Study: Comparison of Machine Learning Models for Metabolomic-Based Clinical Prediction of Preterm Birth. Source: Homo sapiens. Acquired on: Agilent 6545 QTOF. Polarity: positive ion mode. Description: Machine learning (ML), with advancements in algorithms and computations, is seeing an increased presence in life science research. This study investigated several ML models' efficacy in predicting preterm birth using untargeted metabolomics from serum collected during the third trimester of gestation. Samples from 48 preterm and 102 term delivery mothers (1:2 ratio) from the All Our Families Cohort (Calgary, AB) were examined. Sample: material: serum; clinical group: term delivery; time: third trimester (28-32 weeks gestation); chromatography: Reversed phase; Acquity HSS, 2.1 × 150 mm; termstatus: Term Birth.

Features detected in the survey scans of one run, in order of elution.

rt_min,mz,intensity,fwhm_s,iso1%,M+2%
8.68,269.172,3.1e3,4,16,-
8.68,373.255,2.0e3,6,-,-
8.68,339.213,1.0e3,4,-,-
8.69,571.354,1.0e3,11,61,-
8.69,549.843,7.2e2,11,-,-
8.69,425.260,1.6e3,13,51,-
8.69,255.195,5.8e2,6,-,-
8.70,345.202,1.6e3,5,22,-
8.70,184.591,1.5e3,3,-,-
8.70,164.078,9.6e2,4,-,-
8.71,271.190,9.8e2,4,-,-
8.71,257.174,9.4e2,4,-,-
8.71,475.286,6.3e2,9,-,-
8.71,200.106,1.2e3,3,-,-
8.71,316.187,9.0e2,5,-,-
8.72,343.247,2.5e3,4,18,-
8.72,361.257,2.2e3,4,20,-
8.72,341.169,6.7e2,5,-,-
8.72,447.775,6.6e2,13,-,-
8.73,293.135,1.3e3,4,-,-
8.73,330.299,2.0e3,4,18,-
8.73,265.141,1.7e3,4,15,-
8.73,783.505,6.1e2,12,-,-
8.74,324.216,7.2e2,4,-,-
8.74,179.107,6.9e2,4,-,-
8.74,403.247,2.1e3,12,-,-
8.74,363.177,1.8e3,4,20,-
8.75,195.583,2.0e3,4,-,-
8.75,101.949,1.6e3,130,-,-
8.75,235.166,1.6e3,5,-,-
8.76,122.097,9.5e2,7,-,-
8.76,403.749,7.5e2,13,-,-
8.77,188.070,1.0e3,3,-,-
8.77,527.328,9.3e2,11,-,-
8.77,237.146,7.7e2,8,-,-
8.77,147.031,8.6e2,129,-,-
8.78,381.234,1.7e3,13,-,-
8.78,186.956,1.1e3,85,-,-
8.78,739.479,1.2e3,13,40,-
8.79,505.317,8.8e2,12,-,-
8.80,224.604,1.1e3,4,-,-
8.80,313.164,9.9e2,4,-,-
8.80,381.736,7.4e2,12,-,-
8.81,351.215,1.6e3,4,24,-
8.81,369.226,1.6e3,4,22,-
8.81,386.252,1.4e3,4,20,-
8.81,407.182,9.9e2,4,-,-
8.81,295.152,9.4e2,4,-,-
8.81,195.137,7.3e2,4,-,-
8.82,468.306,7.7e2,4,-,-
8.82,330.232,7.6e2,6,-,-
8.82,483.302,6.6e2,13,-,-
8.83,695.453,2.6e3,11,-,-
8.83,453.244,2.4e3,3,19,-
8.83,283.130,2.2e3,4,17,-
8.83,163.586,1.4e3,4,-,-
8.83,331.141,7.5e2,4,-,-
8.84,412.319,2.5e3,5,28,-
8.84,777.393,2.4e3,3,38,-
8.84,431.261,8.2e2,5,-,-
8.84,335.145,7.9e2,12,-,-
8.85,172.169,2.0e3,3,-,-
8.85,233.587,1.8e3,4,20,-
8.85,279.155,1.6e3,9,-,-
8.85,254.100,1.4e3,4,-,-
8.85,195.121,7.6e2,4,-,-
8.85,795.358,7.5e2,3,-,-
8.85,696.456,7.3e2,12,-,-
8.85,432.252,6.4e2,5,-,-
8.85,160.562,2.1e3,3,15,-
8.85,181.076,1.1e3,4,-,-
8.85,234.148,9.8e2,5,-,-
8.85,404.218,6.3e2,4,-,-
8.88,651.428,4.1e3,11,28,7
8.88,564.347,7.5e2,14,-,-
8.92,449.213,2.6e3,4,19,-
8.92,319.187,2.5e3,11,-,-
8.92,335.182,1.2e3,6,27,-
8.92,251.197,1.1e3,7,-,-
8.92,316.187,2.8e3,3,21,10
8.92,359.218,2.4e3,4,19,-
8.92,296.161,1.6e3,4,-,-
8.92,317.171,1.3e3,6,-,-
8.92,267.156,1.2e3,4,-,-
8.92,351.176,9.4e2,6,-,-
8.92,297.165,6.5e2,3,-,-
8.93,285.107,4.7e3,3,12,-
8.93,608.404,1.4e3,12,-,-
8.93,257.114,5.9e2,3,-,-
8.93,289.138,2.4e3,3,-,-
8.93,569.328,1.9e3,3,26,-
8.93,107.966,1.5e3,5,-,-
8.93,285.146,9.4e2,4,-,-
8.93,369.127,9.0e2,3,-,-
8.93,353.093,7.9e2,2,-,-
8.94,158.962,4.2e3,130,-,-
8.94,90.976,2.3e3,3,-,-
8.94,238.111,2.2e3,3,-,-
8.94,271.086,2.0e3,4,13,27
8.94,297.110,1.9e3,4,-,-
